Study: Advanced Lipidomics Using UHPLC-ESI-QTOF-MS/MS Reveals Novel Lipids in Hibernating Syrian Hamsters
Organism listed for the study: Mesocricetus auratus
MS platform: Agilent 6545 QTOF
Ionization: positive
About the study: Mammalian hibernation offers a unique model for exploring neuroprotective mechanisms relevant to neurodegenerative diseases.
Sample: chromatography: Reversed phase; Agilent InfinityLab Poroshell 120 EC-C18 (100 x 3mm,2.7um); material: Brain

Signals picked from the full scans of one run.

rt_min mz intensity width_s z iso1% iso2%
11.33 764.572 3.9e2 14 - - -
11.33 584.526 3.7e2 13 - - -
11.36 670.535 1.3e3 7 1 41 -
11.36 725.676 6.3e2 6 - - -
11.36 541.451 5.0e2 63 - - -
11.36 711.658 4.6e2 6 - - -
11.38 380.337 8.4e2 106 - - -
11.38 744.554 5.4e2 7 - - -
11.38 735.573 3.9e2 34 - - -
11.38 230.248 3.9e2 15 - - -
11.40 443.344 4.6e2 20 - - -
11.43 634.540 1.7e3 7 1 46 -
11.43 452.394 1.6e3 261 - - -
11.43 496.421 1.4e3 413 - - -
11.43 863.621 1.3e3 10 - - -
11.43 639.495 1.3e3 7 1 47 -
11.43 104.107 9.6e2 18 - - -
11.43 584.473 8.6e2 145 - - -
11.43 817.693 8.5e2 13 - - -
11.43 596.576 4.0e2 7 - - -
11.45 430.389 1.8e3 415 - - -
11.45 869.560 1.4e3 13 1 60 -
11.45 785.084 1.1e3 6 - - -
11.45 808.641 7.9e2 8 - - -
11.45 842.540 7.3e2 6 - - -
11.45 609.593 6.6e2 10 - - -
11.45 391.351 5.3e2 62 - - -
11.47 896.684 1.3e3 6 1 66 -
11.47 860.616 7.3e2 6 1 63 -
11.47 435.265 6.6e2 84 - - -
11.50 798.093 1.3e3 6 2 118 -
11.50 862.620 1.2e3 6 - - -
11.50 1550.207 7.9e2 6 1 96 -
11.50 792.558 7.9e2 14 - - -
11.50 594.350 7.0e2 6 - - -
11.50 818.636 5.4e2 18 - - -
11.50 409.372 4.0e2 29 - - -
11.52 770.566 1.6e3 13 1 51 -
11.52 974.603 7.1e2 8 1 68 -
11.52 898.700 6.3e2 7 - - -
11.52 453.398 5.6e2 62 - - -
11.52 1635.253 5.1e2 6 - - -
11.54 868.558 1.7e3 8 - - -
11.54 720.552 1.7e3 6 - - -
11.54 1598.205 1.4e3 6 - - -
11.54 918.598 1.1e3 7 1 52 -
11.54 998.545 6.3e2 8 - - -
11.54 392.287 6.3e2 42 - - -
11.54 904.570 5.6e2 7 2 74 -
11.54 956.557 5.3e2 7 - - -
11.54 862.700 5.2e2 7 - - -
11.54 855.642 5.2e2 6 - - -
11.54 628.357 4.6e2 13 - - -
11.54 871.560 4.0e2 7 - - -
11.57 852.588 1.1e3 10 1 57 -
11.57 850.588 5.9e2 6 - - -
11.57 610.541 5.8e2 11 - - -
11.59 840.570 1.5e3 18 1 68 -
11.59 676.635 1.2e3 6 - - -
11.59 385.378 7.6e2 81 - - -
11.59 737.619 4.1e2 10 - - -
11.62 614.483 1.2e3 82 1 59 -
11.62 388.394 1.0e3 99 - - -
11.62 340.393 1.0e3 45 - - -
11.62 572.451 6.6e2 68 - - -
11.62 884.683 6.1e2 8 - - -
11.62 672.527 5.1e2 58 - - -
11.62 600.517 5.1e2 22 - - -
11.62 399.355 4.7e2 31 - - -
11.64 369.428 1.7e3 35 - - -
11.64 936.617 1.7e3 5 - - -
11.64 429.289 1.5e3 13 1 35 -
11.64 457.321 1.2e3 13 - - -
11.64 437.352 9.5e2 11 - - -
11.64 888.567 6.8e2 15 1 44 -
11.64 738.540 6.8e2 11 - - -
11.64 598.576 6.6e2 7 - - -
11.64 728.589 6.3e2 13 - - -
11.64 557.448 6.2e2 59 - - -
11.64 641.544 5.9e2 33 1 54 -
11.64 388.316 5.2e2 14 - - -
11.64 415.274 4.4e2 15 - - -
11.64 707.627 4.1e2 13 - - -
11.66 754.574 1.8e3 5 1 73 -
11.66 423.337 1.6e3 13 - - -
11.66 444.379 1.6e3 67 - - -
11.66 443.305 1.6e3 13 1 33 -
11.66 239.149 1.5e3 426 - - -
11.66 824.603 9.6e2 8 - - -
11.66 816.550 9.1e2 5 1 50 -
11.66 727.584 7.2e2 13 - - -
11.66 858.668 6.5e2 7 1 73 -
11.66 477.369 6.2e2 21 - - -
11.66 429.374 5.0e2 47 - - -
11.66 358.368 5.0e2 18 - - -
11.66 884.536 4.3e2 17 1 70 -
11.66 395.356 4.2e2 17 - - -
11.68 571.461 6.5e2 106 - - -
11.68 885.685 4.8e2 7 - - -
11.68 506.391 4.8e2 74 - - -
